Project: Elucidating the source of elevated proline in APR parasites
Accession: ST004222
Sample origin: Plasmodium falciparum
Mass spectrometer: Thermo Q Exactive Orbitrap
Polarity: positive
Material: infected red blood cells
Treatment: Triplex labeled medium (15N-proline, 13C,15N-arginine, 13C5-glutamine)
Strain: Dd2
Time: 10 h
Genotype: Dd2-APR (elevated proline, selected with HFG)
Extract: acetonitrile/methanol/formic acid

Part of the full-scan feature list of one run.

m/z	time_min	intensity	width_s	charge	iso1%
90.977	6.96	3.5e5	3	-	-
125.000	6.97	3.4e5	5	-	-
678.471	6.97	5.2e5	6	1	39
787.669	6.98	3.6e5	5	1	47
159.031	6.98	2.2e5	33	-	-
700.453	6.98	1.9e5	4	1	40
150.059	6.98	4.3e5	2	-	-
785.654	6.99	3.7e5	5	1	46
133.032	6.99	3.3e5	4	-	-
150.059	7.00	5.8e5	4	1	7
104.053	7.00	1.7e5	4	-	-
90.977	7.00	4.3e5	1	-	-
676.456	7.00	2.6e5	6	1	39
194.023	7.00	2.4e5	4	-	-
228.098	7.01	2.8e5	6	1	12
141.959	7.02	2.5e5	6	-	-
759.638	7.04	4.4e5	5	1	47
664.456	7.05	1.6e5	6	-	-
90.977	7.06	4.4e5	1	-	-
88.076	7.06	3.2e5	34	-	-
733.620	7.07	5.5e5	7	1	44
757.623	7.07	3.7e5	5	1	46
130.109	7.07	1.9e5	25	-	-
278.117	7.07	1.9e5	5	1	13
158.964	7.08	5.5e5	9	-	-
90.977	7.08	4.8e5	2	-	-
165.114	7.08	3.7e5	11	-	-
164.930	7.08	1.9e5	22	-	-
260.124	7.09	9.9e5	5	-	-
666.435	7.09	1.6e5	3	1	41
123.092	7.09	2.2e5	27	-	-
650.440	7.10	9.7e5	5	1	38
753.589	7.13	8.5e5	4	1	45
672.422	7.13	2.7e5	7	1	41
728.573	7.13	4.0e5	7	-	-
717.592	7.14	5.1e5	3	1	42
304.895	7.15	1.9e5	2	-	-
751.573	7.16	4.8e5	4	1	50
78.174	7.16	2.8e5	4	-	-
261.132	7.16	1.6e5	4	-	-
739.573	7.16	5.4e5	3	-	-
90.730	7.17	1.8e5	1	-	-
158.985	7.18	6.2e5	1	-	-
158.973	7.18	5.0e5	8	-	-
740.577	7.18	2.2e5	3	-	-
362.997	7.18	1.7e5	1	-	-
793.545	7.18	5.1e5	4	1	43
80.615	7.18	2.6e5	4	-	-
158.975	7.18	2.3e5	1	-	-
556.861	7.18	2.0e5	3	-	-
218.920	7.19	4.2e5	7	-	-
80.616	7.19	9.0e5	5	-	-
701.560	7.19	3.8e5	10	-	-
80.727	7.19	3.5e5	5	-	-
80.948	7.19	2.9e5	7	-	-
157.995	7.19	2.5e5	2	-	-
624.848	7.19	2.1e5	2	-	-
566.844	7.19	1.8e5	2	-	-
498.940	7.19	1.6e5	2	-	-
726.059	7.19	5.2e5	5	1	29
269.126	7.19	5.0e5	3	-	-
352.898	7.19	3.6e5	3	-	-
488.873	7.19	3.2e5	3	-	-
85.649	7.19	3.0e5	3	-	-
216.923	7.20	1.1e6	6	-	-
159.016	7.20	9.2e5	5	-	-
158.957	7.20	8.2e5	5	-	-
420.886	7.20	4.5e5	6	-	-
737.860	7.20	3.8e5	4	-	-
90.730	7.20	3.4e5	7	-	-
220.167	7.20	3.1e5	5	-	-
216.136	7.20	1.7e5	3	-	-
636.882	7.20	9.3e5	6	-	-
158.942	7.20	8.5e5	1	-	-
218.152	7.20	7.6e5	7	-	-
295.943	7.20	7.2e5	7	-	-
430.683	7.20	3.5e5	5	-	-
702.564	7.20	1.7e5	6	-	-
78.094	7.21	8.1e5	6	-	-
225.302	7.21	5.7e5	5	-	-
229.959	7.21	1.9e5	2	-	-
692.836	7.21	1.9e5	5	-	-
70.540	7.21	1.0e6	7	-	-
771.353	7.21	4.7e5	3	-	-
107.727	7.21	3.5e5	7	-	-
277.099	7.21	2.7e5	5	-	-
70.539	7.21	2.6e5	6	-	-
78.093	7.21	2.4e5	6	-	-
737.360	7.22	4.9e5	5	-	-
413.267	7.22	3.2e5	6	-	-
85.649	7.22	3.0e5	3	-	-
568.894	7.22	1.0e6	7	-	-
668.871	7.22	4.7e5	4	-	-
237.075	7.22	3.7e5	3	-	-
225.299	7.23	6.0e5	2	-	-
228.623	7.23	5.1e5	7	-	-
226.970	7.23	3.9e5	8	-	-
226.974	7.23	3.8e5	6	-	-
296.944	7.23	3.2e5	6	-	-
269.079	7.23	2.3e5	5	-	-
